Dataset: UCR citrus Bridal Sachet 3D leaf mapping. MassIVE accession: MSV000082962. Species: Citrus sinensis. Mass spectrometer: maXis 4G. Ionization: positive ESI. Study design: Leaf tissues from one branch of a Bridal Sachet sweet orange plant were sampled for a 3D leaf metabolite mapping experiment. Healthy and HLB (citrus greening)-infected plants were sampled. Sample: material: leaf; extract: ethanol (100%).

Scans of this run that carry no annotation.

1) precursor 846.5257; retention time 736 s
strong (>30%): 846.529
medium (5-30%): 507.277 713.437 808.004 842.569 843.564
weak (<5%): 87.039 123.005 149.038 160.035 185.130 199.091 216.098 218.073 233.096 243.122 259.118 271.156 287.147 301.175 355.072 385.840 419.229 445.335 567.285 595.337 611.324 612.311 627.402 639.368 683.427 773.441 825.569 842.683 844.439 844.551

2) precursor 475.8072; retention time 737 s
strong (>30%): 89.053 133.082 177.108 233.190 277.216 411.731 459.279 467.298
medium (5-30%): 90.058 121.065 147.084 149.098 166.094 168.106 210.129 219.125 221.142 271.145 283.168 293.133 298.169 302.173 307.953 323.729 336.185 341.965 400.236 408.753 409.270 411.223 427.311 428.650 429.214 439.260 463.251

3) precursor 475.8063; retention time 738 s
strong (>30%): 89.056 121.060 133.083 152.999 209.122 211.139 232.130 277.210 323.006 363.169 408.749 411.192 412.237 414.282 459.276 464.814 467.801 468.298 472.758 475.805
medium (5-30%): 166.090 243.117 283.176 325.299 327.217 334.203 345.749 346.992 348.170 359.206 408.200 411.728

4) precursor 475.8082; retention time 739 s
strong (>30%): 89.056 121.060 133.083 221.137 411.258 459.283 464.815 467.289 467.799
medium (5-30%): 90.974 113.128 122.068 165.086 166.088 177.111 178.896 188.100 232.110 232.129 233.191 243.149 259.233 277.216 304.200 319.144 326.711 333.686 370.231 400.229 407.196 411.221 419.227 445.465 451.232 463.256 468.810

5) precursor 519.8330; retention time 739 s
strong (>30%): 89.058 133.082 155.101 179.126 210.110 277.218 381.749 389.775 434.255 452.774 503.314 508.831 509.347 511.321 517.355
medium (5-30%): 80.942 117.084 119.053 147.081 149.088 157.066 166.094 190.903 222.136 233.191 237.130 254.148 292.130 304.694 438.242 464.256 479.310 500.828 511.825 517.280 517.858

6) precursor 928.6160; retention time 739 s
strong (>30%): 757.471 928.620
medium (5-30%): 89.055 133.086 147.086 175.112 177.078 177.115 233.189 259.210 271.161 277.223 278.223 339.992 353.164 422.877 573.663 626.396 629.643 661.396 676.153 758.474 759.479 778.447 800.479 911.597 912.613 913.299 923.994
weak (<5%): 174.082 194.125 285.054 304.246 528.863 683.380 925.011

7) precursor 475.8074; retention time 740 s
strong (>30%): 89.055 121.061 133.083 166.091 177.110 188.104 210.115 221.139 365.161 459.274 464.817 467.296 467.793 473.331 475.806
medium (5-30%): 113.122 147.064 165.089 232.131 233.190 254.140 331.854 348.728 361.212 368.260 400.240 408.753 409.246 411.230 412.234 415.280 457.298 457.329 460.267 467.337

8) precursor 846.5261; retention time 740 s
strong (>30%): 846.528
medium (5-30%): 507.282 773.427 774.439 807.995 842.580 843.583
weak (<5%): 121.063 147.114 171.070 185.085 210.017 218.081 223.068 229.107 243.125 262.100 277.247 277.700 287.154 311.297 317.208 389.188 435.221 482.409 537.305 551.322 568.291 588.469 611.328 667.804 713.236 713.441 842.458 843.499 844.565

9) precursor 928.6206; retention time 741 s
strong (>30%): 757.477 758.480 928.619
medium (5-30%): 87.039 89.043 117.068 133.082 165.095 177.111 233.190 278.216 284.818 713.452 759.475 801.521 911.609 924.027 927.088
weak (<5%): 135.118 157.116 178.115 234.196 262.092 287.159 300.057 301.206 335.193 435.230 457.261 493.321 547.971 581.380 590.841 805.469 878.898 926.664

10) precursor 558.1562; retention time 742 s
strong (>30%): 558.153
medium (5-30%): 89.060 133.083 134.095 165.089 177.110 223.060 224.059 225.055 233.194 277.218 286.027 287.004 300.066 301.060 302.062 315.180 357.066 358.065 359.068 372.115 373.104 374.095 375.103 447.114 448.116 555.319
weak (<5%): 147.085 188.106 234.192 262.747 268.998 299.085 356.067 362.018 554.382

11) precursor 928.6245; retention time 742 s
strong (>30%): 757.474 758.474 928.618
medium (5-30%): 87.037 89.055 122.065 131.069 133.080 148.082 158.065 233.153 233.193 277.209 278.234 287.808 288.010 301.082 331.976 391.202 446.725 491.183 499.392 567.845 639.309 709.514 713.442 714.468 755.451 758.610 759.484 781.538 844.806 911.586 912.602 923.029 924.022

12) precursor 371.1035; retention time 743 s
strong (>30%): 285.013 355.072
medium (5-30%): 91.052 92.056 151.024 160.910 167.071 168.058 250.976 267.010 268.005 268.979 270.974 281.049 283.028 284.970 286.999 299.063 300.025 300.078 301.064 303.018 305.019 356.076 357.070 371.102
weak (<5%): 109.096 168.042 225.040 240.963 269.978 278.975 284.034 286.008 339.039 369.263

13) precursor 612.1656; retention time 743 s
strong (>30%): 223.064 225.044 297.083 299.063 355.071
medium (5-30%): 207.032 224.062 226.043 227.041 268.980 281.054 283.032 285.012 298.088 300.063 301.060 356.069 357.070 371.100 373.083 374.088 609.370 610.367 612.167
weak (<5%): 209.015 228.998 248.990 267.000 269.985 277.092 282.043 284.028 286.015 358.066 372.095 595.137

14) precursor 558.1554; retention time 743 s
strong (>30%): 133.086 558.153
medium (5-30%): 113.131 131.071 147.079 165.091 185.190 190.924 209.116 221.142 223.065 225.057 227.033 228.036 233.192 241.102 242.101 253.146 266.175 277.220 278.222 288.005 295.114 297.182 299.071 301.070 303.064 350.825 355.071 374.104 420.791 448.262 449.111 493.346 555.321 555.357

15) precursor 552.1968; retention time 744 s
strong (>30%): 223.061 224.066 225.043 281.055 283.029 285.018 299.063 371.103 550.622
medium (5-30%): 149.035 150.942 167.053 207.035 226.045 227.023 239.093 267.000 282.049 284.029 286.016 288.007 297.082 298.085 298.345 300.065 355.069 355.099 356.070 357.072 359.033 372.104 373.095 429.082 445.113 549.329 550.323

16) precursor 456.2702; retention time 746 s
strong (>30%): 456.273
medium (5-30%): 132.091 133.078 146.087 166.091 233.198 265.163 277.221 315.183 326.208 363.197 389.192 407.215 423.268 453.310 454.251
weak (<5%): 89.055 121.061 150.067 175.117 177.095 188.102 199.093 209.107 226.121 232.127 243.068 271.154 284.813 288.084 292.164 355.995 446.767 453.270 453.794

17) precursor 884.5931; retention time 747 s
strong (>30%): 713.450 884.591
medium (5-30%): 89.057 133.083 163.108 233.190 234.197 277.217 714.448 801.521 867.566
weak (<5%): 87.035 107.047 120.050 131.064 177.125 189.003 199.100 203.055 209.123 211.127 245.189 278.225 303.133 303.234 309.206 331.130 435.224 563.887 565.828 688.724 713.543 715.446 757.463 868.560 881.604

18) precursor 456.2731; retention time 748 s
strong (>30%): 456.271
medium (5-30%): 110.039 121.063 133.080 134.084 150.066 164.094 166.089 177.112 188.096 190.902 199.135 235.121 254.145 282.182 287.090 287.147 314.812 325.180 329.194 332.175 347.203 376.200 389.700 445.294 446.276 451.230 453.786 454.299
weak (<5%): 113.129 153.048 248.131 252.872 331.175 415.253

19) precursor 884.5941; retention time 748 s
strong (>30%): 713.447 884.592
medium (5-30%): 87.039 89.055 133.083 165.091 177.112 209.123 233.190 277.214 278.219 714.457 715.451 867.574
weak (<5%): 103.056 121.065 147.077 151.091 193.130 231.171 234.185 253.146 309.194 311.307 339.049 352.212 397.889 423.298 457.848 463.261 542.359 610.856 639.358 868.576 882.594 882.655

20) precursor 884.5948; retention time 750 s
strong (>30%): 713.447 884.596
medium (5-30%): 87.041 89.056 131.069 133.084 177.124 233.192 277.218 278.225 651.420 714.449 867.572 868.568
weak (<5%): 90.970 133.067 133.114 147.077 149.085 158.070 167.111 221.143 237.160 247.204 279.159 295.235 315.178 376.201 391.198 437.305 588.273 610.382 713.386 715.439 757.459 869.659

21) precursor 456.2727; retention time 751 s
strong (>30%): 456.267
medium (5-30%): 129.991 144.082 165.085 232.128 232.159 254.130 283.332 363.210 389.215 432.663 437.351 443.248 453.828
weak (<5%): 113.128 121.063 133.082 161.087 202.082 233.191 282.189 329.165 397.256 433.506 445.268 445.291 452.227 453.789 454.365

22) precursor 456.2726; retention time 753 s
strong (>30%): 456.270
medium (5-30%): 89.057 113.129 188.102 232.127 258.142 276.157 389.221 453.789
weak (<5%): 93.067 121.059 167.085 177.120 189.121 209.116 221.143 226.117 239.141 254.152 261.127 278.209 282.823 306.127 309.193 329.184 378.191 407.207 424.269 445.282 451.229

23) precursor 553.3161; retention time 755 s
strong (>30%): 551.327 553.319
medium (5-30%): 115.034 550.641 551.614 551.650
weak (<5%): 87.974 116.069 117.090 133.087 162.987 184.887 215.091 232.128 233.208 244.181 277.226 278.226 284.821 298.296 310.321 315.280 321.130 355.066 382.193 386.194 408.717 413.996 435.835 437.229 463.710 470.365 493.315 503.611 538.448 551.163

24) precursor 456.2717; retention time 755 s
strong (>30%): 456.273
medium (5-30%): 141.051 147.077 151.070 166.091 183.103 209.113 210.111 233.198 276.156 278.210 282.175 297.897 304.199 305.193 322.979 326.209 343.969 367.197 375.256 389.222 389.718 437.238 445.275 452.212 453.794
weak (<5%): 89.059 133.083 182.869 246.099 437.320 438.352

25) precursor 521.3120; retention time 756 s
strong (>30%): 521.310
medium (5-30%): 89.052 139.036 149.023 149.127 159.103 166.086 177.111 178.113 188.098 190.897 191.902 201.036 208.913 210.116 221.138 225.879 254.150 264.200 270.310 279.169 282.690 287.146 300.072 321.240 327.201 331.183 342.194 375.230 405.272 455.271 455.752 478.786 503.318 505.315 511.317

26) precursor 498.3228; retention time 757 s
strong (>30%): 495.319 496.324
medium (5-30%): 89.055 133.080 144.077 210.118 221.135 433.247 486.834 489.304 490.813 494.319 495.257 496.221
weak (<5%): 147.071 155.065 162.910 165.097 175.094 199.129 204.105 232.129 243.159 248.126 254.147 277.217 278.224 279.151 284.802 430.762 431.762 433.740 442.251 481.261 489.801 496.258

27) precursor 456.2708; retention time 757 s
strong (>30%): 445.277 456.272
medium (5-30%): 77.038 99.117 121.063 133.063 133.087 135.042 149.131 171.014 175.035 201.069 210.115 232.129 247.155 269.111 271.151 277.216 283.170 304.196 333.194 365.238 389.212 443.231 451.228 454.224 454.309

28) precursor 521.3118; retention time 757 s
strong (>30%): 521.313
medium (5-30%): 89.055 121.058 129.991 133.083 144.074 161.068 166.091 177.098 177.115 188.100 190.900 223.063 232.133 241.127 254.139 270.139 299.069 322.262 326.203 352.001 353.219 370.736 371.244 393.222 455.252 468.310 473.843 503.310 504.319 509.849 511.327 511.820

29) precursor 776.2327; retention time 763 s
strong (>30%): 223.064 225.043 285.010 299.062 355.072 359.030 371.104 372.106 445.122
medium (5-30%): 91.054 167.055 209.012 224.066 226.045 239.095 267.002 281.054 283.032 286.010 287.009 297.083 300.064 301.060 356.073 357.071 360.030 361.029 373.101 429.089 430.093 446.124 447.117 503.112 504.106 505.108 773.447

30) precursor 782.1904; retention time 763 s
strong (>30%): 299.066 373.100 782.188
medium (5-30%): 167.055 223.063 224.065 225.048 226.047 227.038 267.003 285.011 286.014 287.008 297.079 298.083 300.067 301.061 302.061 355.072 356.074 357.071 358.073 359.032 360.031 361.027 371.103 372.105 374.101 429.093 431.092 432.087 445.124 446.122 447.121 448.117 505.103

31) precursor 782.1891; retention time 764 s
strong (>30%): 299.063 373.101 782.189
medium (5-30%): 167.055 223.065 224.066 225.045 226.047 227.041 268.996 285.013 286.013 287.009 288.008 300.063 301.060 355.072 356.073 357.072 358.069 359.030 360.030 361.028 371.102 372.103 374.102 429.090 431.086 445.123 446.120 447.119 448.115 505.111
weak (<5%): 283.032 375.096 714.442

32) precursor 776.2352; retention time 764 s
strong (>30%): 225.044 285.013 299.064 355.072 359.031 371.103
medium (5-30%): 149.043 167.056 223.064 226.044 267.001 281.054 283.033 284.034 286.010 297.083 300.065 301.060 303.023 341.023 356.074 357.070 360.029 372.104 373.097 374.097 429.097 430.098 445.123 446.125 447.120 503.108 504.112 519.145 773.447 774.451

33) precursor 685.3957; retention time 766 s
strong (>30%): 685.397
medium (5-30%): 625.406 683.401
weak (<5%): 99.073 113.137 115.038 207.142 249.086 281.207 283.289 291.259 294.959 304.823 311.306 319.136 351.051 356.069 384.740 392.735 403.720 431.089 445.186 470.990 516.994 522.303 537.349 558.535 561.427 589.844 604.345 604.840 625.368 626.387 681.459 682.313 682.432

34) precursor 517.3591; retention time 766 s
strong (>30%): 89.057 133.087 166.092 190.900 221.140 233.190 277.215 321.244 348.227 359.212 403.231 453.296 455.272 503.305 508.843 515.361 517.364
medium (5-30%): 131.072 147.068 148.080 165.093 175.097 177.116 189.092 205.111 265.164 287.183 290.188 290.818 309.196 370.734 387.210 463.263 501.343 509.335 509.838

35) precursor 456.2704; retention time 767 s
strong (>30%): 456.272
medium (5-30%): 113.131 117.067 149.093 157.047 165.093 190.902 378.653 389.210 389.720 407.205 452.227 453.246 454.354
weak (<5%): 121.047 134.082 166.089 188.030 207.042 211.122 225.125 227.130 233.189 242.852 248.131 259.131 269.922 327.229 363.176 408.209 453.205 453.802

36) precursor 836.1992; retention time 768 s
strong (>30%): 133.082 233.188 277.215 669.418 670.424
medium (5-30%): 93.068 117.091 167.052 175.099 177.114 221.144 223.062 230.999 285.007 299.063 313.282 355.071 357.069 371.102 372.095 375.198 403.006 403.980 418.994 431.067 489.065 579.106 580.116 613.967 639.360 653.144 655.122 671.433 672.431 713.445 823.535

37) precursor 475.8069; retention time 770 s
strong (>30%): 89.056 121.058 133.084 277.213 411.234 459.285
medium (5-30%): 80.051 94.940 150.065 165.092 166.094 188.101 191.102 221.138 233.183 254.143 278.226 282.695 298.170 304.197 317.181 326.209 334.978 337.737 339.716 363.206 408.772 411.735 460.299 464.815 467.295 467.793 468.299 473.321 473.833 475.808

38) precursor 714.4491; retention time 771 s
strong (>30%): 714.449
weak (<5%): 155.069 199.096 271.153 287.148 347.168 375.206 435.225 463.257 479.250 641.347 710.497 711.493

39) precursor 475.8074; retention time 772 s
strong (>30%): 89.056 121.063 133.084 233.192 260.167 277.214 408.756 459.285 467.296 467.802 473.265 475.807
medium (5-30%): 107.055 131.065 149.132 166.080 177.113 221.141 232.135 234.143 243.169 287.157 301.718 348.221 353.218 400.243 407.204 411.229 411.725 435.220 464.818 468.286 468.795 473.346 473.828

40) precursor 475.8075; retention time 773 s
strong (>30%): 89.055 133.085 166.091 177.109 209.120 210.119 232.128 277.216 408.756 411.233 459.282 467.293 467.795 473.333
medium (5-30%): 121.067 144.077 155.099 188.103 205.073 233.126 321.247 326.215 326.708 346.247 348.733 363.181 370.245 411.735 430.157 441.284 459.241 460.287 474.299
